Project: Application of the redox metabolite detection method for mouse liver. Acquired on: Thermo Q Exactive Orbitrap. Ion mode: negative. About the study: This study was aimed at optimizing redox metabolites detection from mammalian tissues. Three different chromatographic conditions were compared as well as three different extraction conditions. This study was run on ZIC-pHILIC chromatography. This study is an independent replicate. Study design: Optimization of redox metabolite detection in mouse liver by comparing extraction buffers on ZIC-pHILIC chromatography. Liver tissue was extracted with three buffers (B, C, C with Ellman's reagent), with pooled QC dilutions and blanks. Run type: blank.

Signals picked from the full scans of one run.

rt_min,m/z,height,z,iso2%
12.58,187.061,1.9e4,-,-
12.58,140.035,1.6e4,-,-
12.58,224.028,1.4e4,-,-
12.61,173.118,1.6e4,-,-
12.61,207.012,1.5e4,-,-
12.61,74.025,1.3e4,-,-
12.65,179.071,1.6e4,-,-
12.65,116.072,1.5e4,-,-
12.65,214.934,1.5e4,-,-
12.65,151.051,1.5e4,-,-
12.65,262.153,1.4e4,-,-
12.65,227.129,1.4e4,-,-
12.65,136.017,1.3e4,-,-
12.65,186.115,1.3e4,-,-
12.65,253.144,1.3e4,-,-
12.69,179.989,2.0e4,-,-
12.69,80.012,1.5e4,-,-
12.69,86.000,1.3e4,-,-
12.69,304.861,1.2e4,-,-
12.69,247.170,1.2e4,-,-
12.69,319.899,1.2e4,-,-
12.72,310.902,2.2e4,-,-
12.72,234.872,2.2e4,-,-
12.72,150.938,2.1e4,-,-
12.72,224.906,1.6e4,-,-
12.72,223.077,1.3e4,-,-
12.72,288.894,1.1e4,-,-
12.72,297.244,1.1e4,-,-
12.76,237.871,2.1e4,-,-
12.76,168.013,1.8e4,-,-
12.76,196.011,1.5e4,-,-
12.76,292.192,1.5e4,-,-
12.76,77.970,1.4e4,-,-
12.76,242.873,1.3e4,-,-
12.76,121.066,1.3e4,-,-
12.76,170.997,1.3e4,-,-
12.76,251.148,1.1e4,-,-
12.80,112.004,1.8e4,-,-
12.80,166.044,1.4e4,-,-
12.80,426.861,1.4e4,-,-
12.80,239.872,1.3e4,-,-
12.80,96.988,1.1e4,-,-
12.83,341.869,2.3e4,-,-
12.83,238.870,2.1e4,-,-
12.83,181.959,1.6e4,-,-
12.83,166.015,1.5e4,-,-
12.83,464.992,1.4e4,-,-
12.83,328.888,1.2e4,-,-
12.83,247.170,1.2e4,-,-
12.83,315.058,1.1e4,-,-
12.87,233.191,1.6e4,-,-
12.87,235.134,1.5e4,-,-
12.87,94.030,1.4e4,-,-
12.87,126.092,1.2e4,-,-
12.87,163.077,1.2e4,-,-
12.91,168.013,1.5e4,-,-
12.91,392.864,1.4e4,-,-
12.91,436.827,1.3e4,-,-
12.91,86.000,1.2e4,-,-
12.91,254.926,1.2e4,-,-
12.94,414.846,2.3e4,-,-
12.94,207.139,2.0e4,-,-
12.94,322.871,1.2e4,-,-
12.98,201.113,2.1e4,-,-
12.98,125.097,1.8e4,-,-
12.98,332.897,1.7e4,-,-
12.98,259.920,1.5e4,-,-
12.98,224.907,1.5e4,-,-
12.98,297.917,1.2e4,-,-
12.98,262.153,1.2e4,-,-
12.98,109.029,1.1e4,-,-
13.02,239.129,1.1e4,-,-
13.05,116.035,2.2e4,-,-
13.05,352.895,2.0e4,-,-
13.05,123.045,2.0e4,-,-
13.05,159.103,1.8e4,-,-
13.05,139.077,1.7e4,-,-
13.05,370.869,1.5e4,-,-
13.05,183.139,1.4e4,-,-
13.09,168.949,2.3e4,-,-
13.09,252.892,2.1e4,-,-
13.09,308.883,1.9e4,-,-
13.09,179.056,1.9e4,-,-
13.09,236.174,1.8e4,-,-
13.09,197.155,1.5e4,-,-
13.09,83.014,1.3e4,-,-
13.09,300.894,1.2e4,-,-
13.13,234.933,1.8e4,-,-
13.13,130.051,1.8e4,-,-
13.13,173.118,1.7e4,-,-
13.13,426.860,1.6e4,-,-
13.13,428.826,1.6e4,-,-
13.13,225.150,1.5e4,-,-
13.13,227.129,1.5e4,-,-
13.13,174.962,1.3e4,-,-
13.13,297.244,1.2e4,-,-
13.16,221.155,2.1e4,-,-
13.16,119.050,2.0e4,-,-
13.16,196.011,1.8e4,-,-
13.16,297.886,1.7e4,-,-
13.16,140.035,1.4e4,-,-
13.16,337.206,1.3e4,-,-
13.16,247.170,1.3e4,-,-
13.16,166.044,1.3e4,-,-
13.16,304.861,1.1e4,-,-
13.20,225.186,1.9e4,-,-
13.20,150.938,1.8e4,-,-
13.20,362.866,1.6e4,-,-
13.20,83.050,1.5e4,-,-
13.20,160.062,1.3e4,-,-
13.20,450.817,1.2e4,-,-
13.20,206.163,1.2e4,-,-
13.20,207.103,1.1e4,-,-
13.24,163.113,2.0e4,-,-
13.24,130.087,1.6e4,-,-
13.24,77.970,1.6e4,-,-
13.24,282.911,1.5e4,-,-
13.24,207.012,1.3e4,-,-
13.24,169.135,1.3e4,-,-
13.24,103.999,1.3e4,-,-
13.24,291.160,1.3e4,-,-
13.24,297.917,1.2e4,-,-
13.24,234.922,1.1e4,-,-
13.24,213.150,1.1e4,-,-
13.27,145.087,2.3e4,-,-
13.27,114.020,2.2e4,-,-
13.27,239.202,1.2e4,-,-
13.27,388.835,1.2e4,-,-
13.31,162.093,1.7e4,-,-
13.31,238.128,1.6e4,-,-
13.31,164.955,1.2e4,-,-
13.31,234.150,1.1e4,-,-
13.34,329.925,1.6e4,-,-
13.34,163.077,1.5e4,-,-
13.34,94.030,1.5e4,-,-
13.34,108.022,1.2e4,-,-
13.34,274.925,1.1e4,-,-
13.38,96.009,2.3e4,-,-
13.38,155.947,2.3e4,-,-
13.38,207.139,2.1e4,-,-
13.38,143.035,2.1e4,-,-
13.38,113.036,1.5e4,-,-
13.38,213.113,1.4e4,-,-
13.42,134.961,1.8e4,-,-
13.42,500.816,1.4e4,-,-
13.42,107.934,1.3e4,-,-
13.42,355.188,1.2e4,-,-
13.45,123.056,1.7e4,-,-
13.45,236.105,1.7e4,-,-
13.45,182.010,1.6e4,-,-
13.45,440.861,1.5e4,-,-
13.45,123.045,1.5e4,-,-
13.45,225.150,1.5e4,-,-
13.45,156.952,1.4e4,-,-
13.45,164.035,1.3e4,-,-
13.45,292.192,1.3e4,-,-
13.45,410.837,1.2e4,-,-
13.49,125.061,2.3e4,-,-
13.49,139.040,1.8e4,-,-
13.49,182.956,1.6e4,-,-
13.49,407.902,1.6e4,-,-
13.49,83.014,1.4e4,-,-
13.49,251.165,1.2e4,-,-
13.53,322.862,1.6e4,-,-
13.53,239.202,1.5e4,-,-
13.53,206.937,1.3e4,-,-
13.53,207.012,1.3e4,-,-
13.53,330.872,1.3e4,-,-
13.56,163.113,2.0e4,-,-
13.56,225.186,1.5e4,-,-
13.56,247.931,1.3e4,-,-
13.60,130.087,2.2e4,-,-
13.60,197.155,1.6e4,-,-
13.60,123.009,1.6e4,-,-
13.60,418.866,1.5e4,-,-
13.60,116.072,1.5e4,-,-
13.60,291.160,1.3e4,-,-
13.60,126.020,1.2e4,-,-
13.60,362.866,1.2e4,-,-
13.60,464.991,1.1e4,-,-
13.60,408.900,1.1e4,-,-
13.64,235.134,1.6e4,-,-
13.64,233.924,1.5e4,-,-
13.64,227.129,1.2e4,-,-
13.67,125.097,2.3e4,-,-
13.67,172.917,2.0e4,-,-
13.67,163.077,1.5e4,-,-
13.67,112.040,1.5e4,-,-
13.67,247.912,1.5e4,-,-
13.67,248.928,1.4e4,-,-
13.67,337.206,1.4e4,-,-
13.67,254.926,1.2e4,-,-
13.67,319.900,1.1e4,-,-
13.71,130.051,1.8e4,-,-
13.71,108.046,1.4e4,-,-
13.71,153.056,1.4e4,-,-
13.71,392.864,1.4e4,-,-
13.75,249.171,1.7e4,-,-
13.75,280.236,1.5e4,-,-
13.75,119.050,1.5e4,-,-
13.75,123.056,1.4e4,-,-
13.75,80.012,1.3e4,-,-
13.75,172.106,1.3e4,-,-
13.75,178.934,1.3e4,-,-
13.75,252.892,1.2e4,-,-
13.77,236.105,1.2e4,-,-
13.78,163.040,2.0e4,-,-
13.78,182.010,1.8e4,-,-
13.78,181.087,1.2e4,-,-
13.82,156.952,1.5e4,-,-
13.82,166.015,1.5e4,-,-
13.82,212.075,1.3e4,-,-
13.82,119.035,1.3e4,-,-
13.82,225.150,1.3e4,-,-
13.82,313.079,1.1e4,-,-
13.86,197.082,1.4e4,-,-
13.86,251.947,1.3e4,-,-
13.86,207.103,1.3e4,-,-
13.86,113.036,1.2e4,-,-
13.86,500.816,1.2e4,-,-
13.89,170.997,2.0e4,-,-
13.89,143.035,1.9e4,-,-
13.89,107.934,1.8e4,-,-
13.89,118.942,1.7e4,-,-
13.89,327.180,1.6e4,-,-
13.89,164.955,1.5e4,-,-
13.89,450.818,1.3e4,-,-
13.89,140.035,1.2e4,-,-
13.93,255.901,2.0e4,-,-
13.93,179.989,1.8e4,-,-
13.93,299.888,1.5e4,-,-
13.93,234.945,1.5e4,-,-
13.93,239.202,1.4e4,-,-
13.93,248.927,1.4e4,-,-
13.93,391.909,1.3e4,-,-
13.93,224.166,1.2e4,-,-
13.97,134.961,2.1e4,-,-
13.97,234.922,1.4e4,-,-
13.97,223.076,1.3e4,-,-
13.97,232.937,1.3e4,-,-
13.97,126.092,1.1e4,-,-
14.00,329.925,1.9e4,-,-
14.00,247.912,1.6e4,-,-
14.00,166.051,1.4e4,-,-
14.00,269.212,1.4e4,-,-
14.00,166.044,1.3e4,-,-
14.00,236.105,1.2e4,-,-
14.00,334.881,1.2e4,-,-
14.03,164.940,1.9e4,-,-
14.03,123.009,1.7e4,-,-
14.03,168.013,1.6e4,-,-
14.03,259.921,1.1e4,-,-
14.05,197.155,1.8e4,-,-
14.05,140.036,1.7e4,-,-
14.05,145.087,1.6e4,-,-
14.05,163.077,1.6e4,-,-
14.05,247.170,1.3e4,-,-
14.05,308.883,1.2e4,-,-
14.05,126.020,1.1e4,-,-
14.08,207.139,1.8e4,-,-
14.08,97.030,1.8e4,-,-
14.08,113.036,1.6e4,-,-
14.08,352.868,1.6e4,-,-
14.08,212.075,1.3e4,-,-
14.10,227.129,1.6e4,-,-
14.10,221.155,1.5e4,-,-
14.13,130.051,1.6e4,-,-
14.13,235.134,1.6e4,-,-
14.13,262.153,1.5e4,-,-
14.13,280.237,1.3e4,-,-
14.13,156.952,1.3e4,-,-
14.13,388.855,1.2e4,-,-
14.13,252.945,1.2e4,-,-
14.13,251.166,1.2e4,-,-
14.15,187.061,2.0e4,-,-
14.15,211.134,1.8e4,-,-
14.15,125.025,1.7e4,-,-
14.15,368.872,1.7e4,-,-
14.15,330.923,1.2e4,-,-
14.18,105.056,2.3e4,-,-
14.18,141.056,2.1e4,-,-
14.18,119.050,1.9e4,-,-
14.18,233.191,1.5e4,-,-
14.20,149.061,2.0e4,-,-
14.20,164.940,1.9e4,-,-
14.20,179.989,1.8e4,-,-
14.20,86.000,1.5e4,-,-
14.20,280.207,1.5e4,-,-
14.20,348.883,1.3e4,-,-
14.20,464.992,1.1e4,-,-
14.23,167.038,2.3e4,-,-
14.23,107.934,1.9e4,-,-
14.23,170.997,1.7e4,-,-
14.23,274.926,1.4e4,-,-
14.23,167.108,1.3e4,-,-
14.23,80.012,1.3e4,-,-
14.23,299.888,1.2e4,-,-
14.25,428.826,1.6e4,-,-
14.25,278.882,1.5e4,-,-
14.25,426.860,1.3e4,-,-
14.25,102.064,1.1e4,-,-
14.28,130.088,1.9e4,-,-
14.28,173.118,1.6e4,-,-
14.28,221.119,1.3e4,-,-
14.28,288.895,1.1e4,-,-
14.30,207.139,2.2e4,-,-
14.30,159.103,2.1e4,-,-
14.30,162.093,1.9e4,-,-
14.30,168.013,1.8e4,-,-
14.30,121.066,1.8e4,-,-
14.30,123.020,1.7e4,-,-
14.30,236.174,1.7e4,-,-
14.30,118.942,1.2e4,-,-
14.30,139.015,1.2e4,-,-
14.30,412.849,1.1e4,-,-
14.33,182.956,1.9e4,-,-
14.33,234.945,1.8e4,-,-
14.33,170.082,1.6e4,-,-
14.33,126.020,1.3e4,-,-
14.33,178.934,1.3e4,-,-
14.35,100.040,2.3e4,-,-
14.35,213.150,1.6e4,-,-
14.35,368.872,1.6e4,-,-
14.35,247.912,1.6e4,-,-
14.35,183.968,1.5e4,-,-
14.35,327.181,1.4e4,-,-
14.35,440.861,1.3e4,-,-
14.38,96.960,1.8e4,-,-
14.38,300.894,1.6e4,-,-
14.38,166.066,1.5e4,-,-
14.38,319.900,1.3e4,-,-
14.38,168.961,1.2e4,-,-
14.40,116.072,1.5e4,-,-
14.40,251.165,1.5e4,-,-
14.43,130.051,1.7e4,-,-
14.43,410.837,1.5e4,-,-
14.43,156.952,1.3e4,-,-
14.43,240.059,1.1e4,-,-
14.43,338.861,1.1e4,-,-
14.45,163.040,2.0e4,-,-
14.45,249.171,2.0e4,-,-
14.45,239.202,1.8e4,-,-
14.45,134.961,1.6e4,-,-
14.45,141.056,1.5e4,-,-
14.48,392.864,1.8e4,-,-
14.48,197.958,1.8e4,-,-
14.48,232.937,1.5e4,-,-
14.48,327.181,1.2e4,-,-
14.50,233.925,1.6e4,-,-
14.50,251.948,1.6e4,-,-
14.50,176.942,1.5e4,-,-
14.50,269.212,1.4e4,-,-
14.50,254.926,1.3e4,-,-
14.50,166.051,1.2e4,-,-
14.53,255.901,2.3e4,-,-
14.53,145.087,1.8e4,-,-
14.53,206.163,1.6e4,-,-
14.53,297.244,1.4e4,-,-
14.55,100.041,2.4e4,-,-
14.55,96.960,1.7e4,-,-
14.55,164.955,1.6e4,-,-
14.55,282.911,1.5e4,-,-
14.55,113.036,1.4e4,-,-
14.55,300.895,1.4e4,-,-
14.55,310.902,1.2e4,-,-
14.55,330.922,1.2e4,-,-
14.58,410.825,1.7e4,-,-
14.58,169.135,1.6e4,-,-
14.58,97.041,1.2e4,-,-
14.58,388.855,1.1e4,-,-
14.61,170.997,1.4e4,-,-
14.61,142.051,1.3e4,-,-
14.63,262.153,1.6e4,-,-
14.63,167.108,1.3e4,-,-
14.66,234.945,1.7e4,-,-
14.66,156.955,1.3e4,-,-
14.66,292.192,1.2e4,-,-
14.68,211.134,2.0e4,-,-
14.68,143.035,1.9e4,-,-
14.68,242.221,1.8e4,-,-
14.68,125.061,1.8e4,-,-
14.68,139.015,1.6e4,-,-
14.68,153.056,1.6e4,-,-
14.68,108.046,1.5e4,-,-
14.68,126.020,1.4e4,-,-
14.68,139.040,1.4e4,-,-
14.68,166.051,1.3e4,-,-
14.68,197.098,1.3e4,-,-
14.68,227.129,1.2e4,-,-
14.68,219.940,1.1e4,-,-
14.71,157.051,2.2e4,-,-
14.71,223.077,1.6e4,-,-
14.71,140.036,1.5e4,-,-
14.71,166.015,1.5e4,-,-
14.71,315.886,1.4e4,-,-
14.71,450.817,1.3e4,-,-
14.71,252.945,1.2e4,-,-
14.71,149.995,1.2e4,-,-
14.71,121.066,1.2e4,-,-
14.73,214.934,1.7e4,-,-
